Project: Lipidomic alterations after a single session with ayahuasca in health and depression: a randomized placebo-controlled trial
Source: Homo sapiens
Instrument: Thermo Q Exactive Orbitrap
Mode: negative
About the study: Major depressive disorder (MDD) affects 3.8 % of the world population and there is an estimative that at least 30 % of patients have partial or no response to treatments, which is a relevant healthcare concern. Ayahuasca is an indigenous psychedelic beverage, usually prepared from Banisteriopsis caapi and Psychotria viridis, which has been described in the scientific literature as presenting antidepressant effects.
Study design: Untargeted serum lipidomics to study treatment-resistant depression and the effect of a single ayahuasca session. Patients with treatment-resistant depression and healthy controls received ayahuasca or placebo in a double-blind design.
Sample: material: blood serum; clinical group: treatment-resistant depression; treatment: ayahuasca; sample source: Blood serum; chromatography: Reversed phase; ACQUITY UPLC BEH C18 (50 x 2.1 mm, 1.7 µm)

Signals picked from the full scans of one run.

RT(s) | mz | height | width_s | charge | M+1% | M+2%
811 | 763.0122 | 2.9e5 | 10 | - | - | -
811 | 576.9478 | 2.7e5 | 5 | - | - | -
811 | 502.9884 | 2.5e5 | 10 | - | - | -
811 | 423.1793 | 2.4e5 | 7 | - | - | -
811 | 726.9373 | 1.6e5 | 5 | - | - | -
811 | 376.9871 | 4.5e5 | 11 | 1 | 38 | -
811 | 630.9579 | 2.1e5 | 12 | - | - | -
812 | 520.9963 | 2.2e5 | 7 | - | - | -
812 | 301.1655 | 2.0e5 | 14 | - | - | -
812 | 359.2075 | 1.5e5 | 16 | - | - | -
812 | 227.0529 | 1.4e5 | 5 | - | - | -
813 | 216.9858 | 3.4e5 | 12 | - | - | -
813 | 234.9756 | 2.7e5 | 31 | - | - | -
813 | 687.5717 | 2.2e5 | 12 | - | - | -
813 | 227.1291 | 1.9e5 | 13 | - | - | -
813 | 361.2231 | 1.8e5 | 4 | - | - | -
813 | 365.1370 | 1.7e5 | 16 | - | - | -
813 | 409.1633 | 1.6e5 | 11 | - | - | -
813 | 305.1604 | 1.5e5 | 12 | - | - | -
813 | 704.0063 | 1.5e5 | 5 | - | - | -
813 | 212.1291 | 1.2e5 | 17 | - | - | -
813 | 269.1029 | 9.2e4 | 6 | - | - | -
813 | 415.2335 | 3.0e5 | 17 | - | - | -
813 | 429.2129 | 1.9e5 | 10 | - | - | -
813 | 245.1031 | 1.6e5 | 15 | - | - | -
814 | 141.0227 | 4.0e5 | 25 | - | - | -
814 | 536.9743 | 3.8e5 | 15 | - | - | -
814 | 301.0021 | 2.0e5 | 17 | - | - | -
814 | 371.2073 | 1.9e5 | 15 | - | - | -
814 | 449.0977 | 1.8e5 | 6 | - | - | -
814 | 317.1968 | 1.8e5 | 13 | - | - | -
814 | 391.1975 | 1.7e5 | 11 | - | - | -
814 | 382.9818 | 1.6e5 | 11 | - | - | -
815 | 243.1600 | 2.4e5 | 9 | - | - | -
815 | 315.1810 | 1.7e5 | 9 | - | - | -
815 | 375.1660 | 1.7e5 | 9 | - | - | -
815 | 141.0627 | 1.2e5 | 6 | - | - | -
815 | 200.9499 | 1.0e5 | 6 | - | - | -
815 | 443.2288 | 1.0e5 | 10 | - | - | -
816 | 264.9461 | 4.0e5 | 23 | - | - | -
816 | 401.2177 | 2.6e5 | 8 | - | - | -
816 | 239.1287 | 2.1e5 | 12 | - | - | -
816 | 403.1971 | 1.8e5 | 7 | - | - | -
816 | 345.2280 | 1.4e5 | 11 | - | - | -
816 | 461.2759 | 1.1e5 | 5 | - | - | -
816 | 100.9335 | 9.6e4 | 14 | - | - | -
817 | 429.2491 | 1.9e5 | 17 | - | - | -
817 | 445.2076 | 1.3e5 | 9 | - | - | -
817 | 125.9000 | 1.3e5 | 7 | - | - | -
818 | 473.2754 | 2.3e5 | 9 | - | - | -
818 | 141.0243 | 1.4e5 | 18 | - | - | -
818 | 375.2385 | 1.4e5 | 7 | - | - | -
818 | 137.0607 | 1.1e5 | 9 | - | - | -
818 | 441.2496 | 9.7e4 | 7 | - | - | -
818 | 501.3071 | 9.5e4 | 4 | - | - | -
818 | 202.9969 | 2.7e5 | 15 | - | - | -
818 | 433.2076 | 2.4e5 | 6 | - | - | -
818 | 461.2390 | 2.1e5 | 12 | - | - | -
818 | 375.2023 | 1.8e5 | 13 | - | - | -
818 | 331.1763 | 1.7e5 | 12 | - | - | -
818 | 447.2234 | 1.7e5 | 10 | - | - | -
818 | 127.8972 | 1.4e5 | 14 | - | - | -
818 | 361.2232 | 1.3e5 | 7 | - | - | -
818 | 353.1369 | 1.2e5 | 5 | - | - | -
818 | 403.2697 | 1.2e5 | 8 | - | - | -
818 | 457.2438 | 9.0e4 | 4 | - | - | -
818 | 149.0606 | 8.7e4 | 11 | - | - | -
819 | 217.0908 | 4.1e5 | 9 | - | - | -
819 | 489.2703 | 2.3e5 | 13 | - | - | -
819 | 333.1552 | 2.3e5 | 11 | - | - | -
819 | 467.3115 | 2.2e5 | 6 | - | - | -
819 | 459.2597 | 2.1e5 | 10 | - | - | -
819 | 475.2546 | 1.9e5 | 10 | - | - | -
819 | 417.2491 | 1.8e5 | 8 | - | - | -
819 | 775.6116 | 1.8e5 | 5 | - | - | -
819 | 226.1451 | 1.7e5 | 9 | - | - | -
819 | 531.3175 | 1.5e5 | 7 | - | - | -
819 | 363.2025 | 1.3e5 | 10 | - | - | -
819 | 127.9965 | 1.2e5 | 12 | - | - | -
819 | 435.2237 | 1.1e5 | 4 | - | - | -
819 | 496.2402 | 9.9e4 | 4 | - | - | -
820 | 509.2524 | 1.2e5 | 5 | - | - | -
820 | 216.9783 | 1.2e5 | 8 | - | - | -
820 | 501.2707 | 1.1e5 | 7 | - | - | -
820 | 552.2658 | 9.0e4 | 4 | - | - | -
821 | 209.9688 | 1.6e5 | 8 | - | - | -
821 | 209.0041 | 1.1e5 | 9 | - | - | -
821 | 415.1971 | 1.1e5 | 5 | - | - | -
821 | 698.9910 | 1.0e5 | 4 | - | - | -
821 | 188.0105 | 9.3e4 | 5 | - | - | -
821 | 136.8629 | 3.2e5 | 8 | - | - | -
821 | 156.9984 | 1.4e5 | 4 | - | - | -
821 | 313.1293 | 1.2e5 | 7 | - | - | -
821 | 359.0846 | 1.0e5 | 4 | - | - | -
822 | 165.0407 | 8.5e4 | 9 | - | - | -
823 | 141.0114 | 3.5e5 | 15 | - | - | -
823 | 173.0817 | 2.5e5 | 7 | - | - | -
823 | 173.0041 | 1.0e5 | 3 | - | - | -
823 | 387.1657 | 1.0e5 | 10 | - | - | -
823 | 215.1651 | 9.1e4 | 17 | - | - | -
824 | 125.9000 | 2.3e5 | 8 | - | - | -
824 | 636.9741 | 1.2e5 | 6 | - | - | -
824 | 103.0400 | 8.6e4 | 4 | - | - | -
825 | 141.0118 | 2.7e5 | 13 | - | - | -
825 | 174.0018 | 2.6e5 | 7 | - | - | -
825 | 247.0137 | 2.2e5 | 10 | - | - | -
825 | 171.0274 | 1.5e5 | 7 | - | - | -
825 | 229.1802 | 9.3e4 | 5 | - | - | -
825 | 158.9888 | 9.2e4 | 10 | - | - | -
825 | 285.1707 | 7.4e4 | 10 | - | - | -
825 | 128.0046 | 7.3e4 | 5 | - | - | -
826 | 217.0892 | 2.2e5 | 7 | - | - | -
826 | 216.9198 | 2.1e5 | 7 | - | - | -
826 | 516.9230 | 1.7e5 | 4 | - | - | -
826 | 440.9369 | 1.3e5 | 4 | - | - | -
826 | 336.9399 | 1.0e5 | 3 | - | - | -
826 | 197.1183 | 9.1e4 | 7 | - | - | -
826 | 461.2397 | 7.3e4 | 5 | - | - | -
827 | 200.9451 | 4.3e5 | 7 | - | - | -
827 | 352.9171 | 3.4e5 | 4 | - | - | -
827 | 358.9343 | 3.0e5 | 5 | - | - | -
827 | 178.9505 | 1.2e5 | 6 | - | - | -
827 | 260.9537 | 7.8e4 | 4 | - | - | -
827 | 214.9878 | 7.3e4 | 3 | - | - | -
827 | 178.9631 | 3.9e5 | 6 | - | - | -
827 | 117.0193 | 2.7e5 | 7 | - | - | -
827 | 434.9196 | 2.5e5 | 5 | - | - | -
827 | 282.9480 | 1.7e5 | 6 | - | - | -
827 | 223.7981 | 1.4e5 | 10 | - | - | -
827 | 216.9094 | 1.1e5 | 3 | - | - | -
827 | 271.1915 | 7.3e4 | 6 | - | - | -
828 | 125.9001 | 2.4e5 | 7 | - | - | -
828 | 197.9630 | 1.5e5 | 6 | - | - | -
828 | 111.0200 | 8.0e4 | 10 | - | - | -
829 | 148.9701 | 1.9e5 | 11 | - | - | -
829 | 217.0865 | 1.3e5 | 5 | - | - | -
829 | 147.9629 | 1.2e5 | 10 | - | - | -
829 | 225.7956 | 8.7e4 | 8 | - | - | -
829 | 311.2954 | 8.1e4 | 7 | - | - | -
829 | 165.0556 | 7.4e4 | 6 | - | - | -
829 | 294.1789 | 7.2e4 | 4 | - | - | -
829 | 243.1962 | 7.1e4 | 11 | - | - | -
830 | 305.1604 | 8.3e4 | 7 | - | - | -
830 | 287.1134 | 6.9e4 | 9 | - | - | -
